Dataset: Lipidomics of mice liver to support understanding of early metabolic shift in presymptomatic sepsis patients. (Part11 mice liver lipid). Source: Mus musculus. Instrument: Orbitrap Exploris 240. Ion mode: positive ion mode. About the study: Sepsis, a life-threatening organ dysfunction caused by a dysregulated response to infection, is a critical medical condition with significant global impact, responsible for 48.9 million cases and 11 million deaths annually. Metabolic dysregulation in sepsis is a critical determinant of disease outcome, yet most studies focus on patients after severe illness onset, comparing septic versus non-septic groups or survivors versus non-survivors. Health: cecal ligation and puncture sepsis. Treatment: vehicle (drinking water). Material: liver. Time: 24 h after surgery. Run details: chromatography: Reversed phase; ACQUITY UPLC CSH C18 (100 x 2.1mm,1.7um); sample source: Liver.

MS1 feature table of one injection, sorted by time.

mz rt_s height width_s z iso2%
714.603 695 1.8e5 10 1 -
794.569 702 6.0e5 12 - -
664.458 702 3.2e5 15 - -
822.597 702 1.3e5 13 1 -
802.623 702 6.3e5 14 1 -
795.573 704 2.8e5 13 1 17
792.551 704 1.7e5 11 - -
1044.204 706 3.3e5 17 1 91
684.557 710 7.8e5 13 1 -
758.570 710 6.3e5 3 1 -
810.601 710 5.6e5 3 - -
712.588 710 4.3e5 8 1 17
761.589 710 2.0e5 3 - -
784.582 710 1.9e5 3 - -
806.569 710 1.8e5 3 - -
726.603 710 1.4e5 9 1 -
835.606 710 1.3e5 3 - -
689.512 711 4.9e5 15 1 16
705.486 712 3.6e5 15 1 23
752.559 713 1.1e6 13 1 -
862.632 719 1.3e6 14 1 21
785.653 720 1.4e6 14 1 14
759.638 720 1.1e6 15 - -
772.621 721 6.8e5 15 1 15
760.641 722 5.1e5 15 1 -
782.569 724 1.0e6 13 1 21
1013.269 724 3.2e5 11 - -
1012.268 724 3.1e5 11 - -
778.577 724 1.8e5 17 1 30
1015.267 724 1.6e5 11 - -
1040.299 725 1.3e5 12 1 92
984.237 726 6.4e5 13 1 91
764.608 726 1.6e5 14 - -
1014.267 726 2.8e5 11 - -
762.601 727 1.4e6 15 - -
908.238 728 2.2e5 12 - -
909.239 728 2.2e5 12 1 47
763.604 729 6.5e5 15 - -
1044.204 731 3.4e5 13 1 -
1100.266 732 1.3e5 11 1 88
740.265 734 1.5e5 9 - -
646.577 734 1.5e5 12 1 -
523.451 735 3.2e5 12 - -
610.221 735 1.8e5 12 - -
541.462 736 1.9e5 27 - -
728.559 748 3.6e5 12 1 23
657.473 748 2.7e5 11 - -
662.572 749 1.2e6 9 1 11
812.672 749 9.1e5 13 - -
920.329 749 4.8e5 11 1 71
950.360 749 3.2e5 10 1 30
668.262 749 1.8e5 11 1 43
934.333 749 1.6e5 11 - -
754.575 749 1.3e5 11 - -
595.470 750 4.6e5 12 1 10
949.362 750 3.3e5 11 - -
524.454 750 1.5e5 11 - -
617.514 750 1.3e5 6 - -
933.324 750 1.3e5 9 - -
656.473 751 7.5e5 11 - -
690.603 751 1.4e5 9 1 -
826.573 751 1.2e5 12 - -
202.078 752 8.6e5 15 1 -
811.602 752 5.2e5 16 - -
813.674 752 2.9e5 13 - -
872.569 752 2.5e5 15 1 -
203.086 752 1.9e5 10 - -
611.444 752 1.5e5 10 1 -
936.336 752 1.2e5 9 - -
676.588 752 5.4e5 11 1 11
827.635 752 1.3e5 13 - -
940.556 753 1.6e5 11 - -
913.232 753 1.3e5 13 1 -
948.360 754 3.5e5 11 - -
898.295 754 2.4e5 11 1 -
810.599 754 9.9e5 15 - -
791.626 754 7.0e5 15 - -
758.570 754 3.0e5 15 1 -
878.586 754 1.2e5 14 - -
785.653 755 3.6e5 15 - -
826.632 755 2.1e5 13 - -
788.712 755 1.8e5 15 - -
232.928 755 1.5e5 129 - -
908.238 756 7.8e5 12 - -
912.236 756 1.9e5 12 - -
964.301 757 2.0e5 9 1 72
786.655 757 1.9e5 13 - -
909.239 758 7.4e5 11 1 -
911.237 759 3.6e5 13 - -
350.892 763 2.8e5 153 - -
1026.282 763 1.4e5 13 - -
1040.299 765 5.0e5 14 1 84
1013.269 765 4.9e5 10 1 53
1012.268 765 4.7e5 13 - -
796.585 766 6.0e5 13 1 21
718.295 766 3.8e5 11 1 15
661.559 767 3.3e5 16 - -
418.880 767 1.4e5 131 - -
688.587 768 2.2e5 16 1 -
660.556 769 7.3e5 17 - -
665.511 769 5.1e5 17 1 -
681.485 769 4.2e5 21 1 14
770.569 769 1.3e5 13 - -
820.585 771 2.2e5 15 - -
548.540 773 1.5e5 13 1 -
566.551 773 3.0e5 12 1 9
839.635 776 8.1e5 19 - -
588.533 776 1.7e5 12 - -
865.651 776 1.4e5 18 - -
1012.268 781 4.9e5 9 1 88
538.519 781 1.4e5 9 1 -
1005.166 782 1.4e5 9 1 92
984.237 783 1.4e6 10 - -
987.236 783 6.8e5 9 1 19
1026.284 783 1.7e5 7 1 95
991.189 783 1.3e5 7 1 -
730.575 783 2.1e5 9 1 -
1102.264 783 1.7e5 5 - -
1048.201 783 1.4e5 5 - -
611.607 784 1.5e5 7 - -
1073.235 784 1.3e5 7 - -
521.327 784 1.3e5 5 - -
786.605 785 7.4e5 5 1 -
782.570 785 6.9e5 3 - -
760.586 785 5.3e5 3 - -
908.239 785 2.3e5 6 1 70
835.611 785 2.3e5 5 - -
584.473 785 2.0e5 6 - -
470.369 785 1.7e5 9 - -
1074.233 785 1.5e5 7 1 -
672.411 785 1.4e5 8 - -
602.448 785 1.3e5 8 - -
812.612 785 1.4e5 5 - -
724.039 785 1.3e5 6 - -
936.568 785 1.3e5 8 - -
756.554 785 1.3e5 7 - -
575.503 786 6.8e5 5 1 -
313.274 786 5.8e5 6 1 -
593.514 786 3.3e5 5 1 -
745.454 786 2.5e5 6 - -
683.484 786 2.5e5 5 - -
768.940 786 2.4e5 5 - -
624.556 786 1.7e5 3 - -
394.353 786 1.7e5 5 - -
673.455 786 1.4e5 3 - -
1208.002 787 1.1e6 4 1 38
666.603 787 5.9e5 6 1 -
677.466 787 4.4e5 6 1 -
337.274 787 4.0e5 5 - -
772.566 787 2.5e5 6 - -
1190.316 787 1.8e5 4 1 77
514.395 787 1.7e5 8 - -
898.163 787 1.4e5 5 - -
856.303 787 1.3e5 5 - -
1134.254 787 2.5e5 5 - -
658.511 787 1.8e5 5 - -
331.248 787 1.8e5 10 - -
1053.780 787 1.7e5 7 - -
757.226 788 9.8e5 7 - -
618.505 788 2.6e5 5 - -
794.249 788 2.0e5 4 - -
759.228 789 7.4e5 8 1 -
857.632 789 5.9e5 4 - -
778.576 789 3.7e5 6 - -
802.285 789 3.6e5 3 1 -
733.542 789 2.8e5 5 - -
651.145 789 2.7e5 4 - -
726.534 789 2.5e5 4 - -
758.226 789 8.3e5 7 - -
242.121 789 2.8e5 3 - -
716.526 790 9.4e5 7 - -
767.562 790 7.6e5 4 - -
846.635 790 6.1e5 6 - -
759.809 790 5.5e5 6 - -
726.365 790 4.9e5 3 - -
707.949 790 3.8e5 5 - -
840.650 790 1.2e6 5 1 -
1038.268 790 1.1e6 4 1 -
752.556 790 9.7e5 5 - -
817.604 790 9.0e5 14 - -
739.796 790 8.6e5 6 - -
747.055 790 7.7e5 11 - -
796.460 790 7.4e5 9 - -
826.606 790 6.8e5 6 - -
774.900 790 6.8e5 10 - -
789.245 790 6.5e5 8 - -
787.668 790 6.3e5 5 - -
614.484 790 5.9e5 6 - -
847.625 790 5.3e5 8 - -
806.091 790 5.0e5 6 - -
765.062 790 5.0e5 8 2 -
526.431 790 4.9e5 16 - -
556.442 790 4.8e5 3 - -
785.328 790 4.6e5 9 - -
756.181 790 4.1e5 7 - -
758.184 790 4.0e5 6 - -
752.679 790 4.0e5 6 - -
701.858 790 3.7e5 3 - -
1095.237 791 1.2e6 4 1 -
1099.320 791 1.1e6 4 - -
